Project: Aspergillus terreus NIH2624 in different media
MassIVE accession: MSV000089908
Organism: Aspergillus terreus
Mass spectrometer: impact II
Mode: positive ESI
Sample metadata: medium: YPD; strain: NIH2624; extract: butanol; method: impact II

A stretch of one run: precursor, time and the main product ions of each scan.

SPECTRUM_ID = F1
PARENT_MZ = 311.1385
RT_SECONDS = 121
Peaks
134.0531,12
148.0695,13
165.1058,12
167.0752,12
175.1176,40
176.0655,11
182.0759,14
190.0120,13
194.1138,16
196.0676,14
196.1067,12
204.0836,13
207.0870,18
207.1452,23
218.0753,12
220.1302,11
222.1077,14
225.0983,100
226.1029,16
230.0791,17
234.1078,12
236.0874,11
237.8739,11
248.1037,13
267.1078,14
296.1824,13
308.1851,11
309.1783,17
$$$$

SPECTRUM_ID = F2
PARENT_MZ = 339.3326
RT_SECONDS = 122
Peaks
139.9738,13
175.1178,100
177.0966,15
177.1333,11
178.1279,20
180.0969,17
183.1438,16
189.0973,12
193.1290,13
197.1235,14
198.1078,15
207.1082,20
211.1398,17
214.1401,15
221.1244,20
222.9763,12
239.9791,18
240.9864,28
250.9817,23
251.0079,12
251.0445,12
253.0605,16
267.0033,11
269.1019,14
297.0508,28
304.1627,9
322.1737,35
337.1732,9
$$$$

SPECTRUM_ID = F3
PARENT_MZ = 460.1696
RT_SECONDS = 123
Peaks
128.1009,20
132.0954,11
136.0691,15
156.0724,12
194.0767,11
196.0922,33
197.1239,23
198.0862,21
200.1023,18
214.1028,19
221.0991,15
229.1512,17
230.1351,13
234.1080,20
245.1824,100
246.1852,12
254.0999,34
261.1209,30
263.1367,11
267.1303,16
295.1628,17
297.1209,11
298.1267,30
299.1320,14
373.1744,37
374.1765,16
407.1588,49
457.1619,11
$$$$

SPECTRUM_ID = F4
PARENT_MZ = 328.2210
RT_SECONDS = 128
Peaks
120.0754,13
136.0699,11
169.0711,4
183.1442,100
184.1476,12
211.1397,3
231.1666,8
256.1256,3
$$$$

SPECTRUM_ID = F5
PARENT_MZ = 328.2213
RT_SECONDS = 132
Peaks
114.0365,5
119.0440,7
120.0755,9
136.0699,100
137.0736,8
146.0544,7
147.0387,4
148.0701,4
160.0702,3
164.0657,4
169.0708,4
176.0654,4
183.1443,81
184.1479,10
193.0925,9
221.0880,12
225.0874,3
231.1662,8
254.1140,22
255.1174,4
256.1255,8
265.1646,6
326.1935,5
$$$$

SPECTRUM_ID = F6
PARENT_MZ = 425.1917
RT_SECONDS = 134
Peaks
112.0694,8
166.0808,19
196.0923,17
197.1238,49
200.0856,12
202.0923,12
208.0928,35
214.1033,37
220.1050,14
225.1192,45
232.1143,74
233.1179,9
243.1306,40
259.1411,12
263.1367,64
264.1208,15
264.1389,11
272.9933,12
292.1155,33
305.1472,76
306.1506,14
310.1274,28
328.1373,17
343.1639,8
381.0518,8
389.1700,100
390.1732,18
425.1888,10
$$$$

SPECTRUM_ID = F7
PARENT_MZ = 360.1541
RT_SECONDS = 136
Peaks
130.0442,7
130.0594,4
143.0673,9
144.0750,9
156.0752,4
157.0549,8
158.0910,100
159.0934,10
167.0401,5
168.0754,20
169.0791,3
170.0553,9
170.0911,12
184.0706,5
185.0506,22
185.1023,16
196.0713,14
197.1234,4
198.1076,4
345.1431,5
357.1425,4
358.1024,6
$$$$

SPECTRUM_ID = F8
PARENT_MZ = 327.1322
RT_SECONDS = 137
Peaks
114.0364,8
119.0437,8
120.0749,39
132.0743,11
136.0701,100
137.0725,9
146.0541,13
160.0703,11
162.0856,10
169.0705,13
183.1444,73
185.1598,14
192.1337,8
193.0928,12
195.0857,12
198.0863,10
221.0879,15
231.1658,7
234.1003,9
237.1317,10
241.0936,10
254.1146,31
256.1263,10
264.1556,15
265.1640,13
266.0997,15
279.0901,16
282.1667,22
$$$$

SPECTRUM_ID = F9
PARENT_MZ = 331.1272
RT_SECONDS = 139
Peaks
120.0753,64
136.0699,53
137.0731,15
146.0907,15
152.1002,20
169.0703,42
173.1023,15
173.1235,18
178.0799,15
183.1444,100
185.1599,30
188.0652,21
192.1346,21
216.0857,19
221.0881,19
231.1653,15
240.1199,16
241.0954,16
246.0946,16
256.1256,19
264.1565,27
271.1407,19
282.1675,66
285.1202,16
328.1725,23
329.1495,23
329.2044,30
331.1287,31
$$$$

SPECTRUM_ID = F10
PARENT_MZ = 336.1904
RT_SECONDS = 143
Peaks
139.9499,15
146.0912,100
161.1030,15
163.1175,16
172.0713,23
173.1018,13
174.0863,17
178.1290,24
185.9564,14
188.0891,16
189.0974,16
192.0972,28
200.0905,20
202.0816,13
205.0935,12
216.0853,79
217.0897,14
229.0939,18
230.0409,21
243.1452,32
246.0969,54
251.1342,14
271.1420,58
272.1469,15
289.1539,27
294.1307,17
297.1435,17
317.1478,18
$$$$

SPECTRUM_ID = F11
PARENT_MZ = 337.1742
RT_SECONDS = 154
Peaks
128.1009,42
146.0912,35
160.0709,36
165.0489,38
166.0809,23
175.0819,40
178.0808,65
188.0659,24
190.0805,21
192.0977,53
193.1006,28
193.1289,100
200.0657,32
202.0817,24
206.0773,22
214.0812,36
218.1140,21
224.0879,41
236.0893,27
242.0780,29
244.0932,25
260.0887,32
271.0817,21
272.0867,29
274.1051,22
278.0995,49
320.1125,36
337.1736,21
$$$$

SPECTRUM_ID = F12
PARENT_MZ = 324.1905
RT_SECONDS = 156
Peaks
161.1020,100
162.1062,14
163.1165,4
169.1285,5
179.1131,8
183.1439,5
207.1079,3
260.1726,13
261.1750,3
266.0992,7
306.1788,34
307.1821,8
$$$$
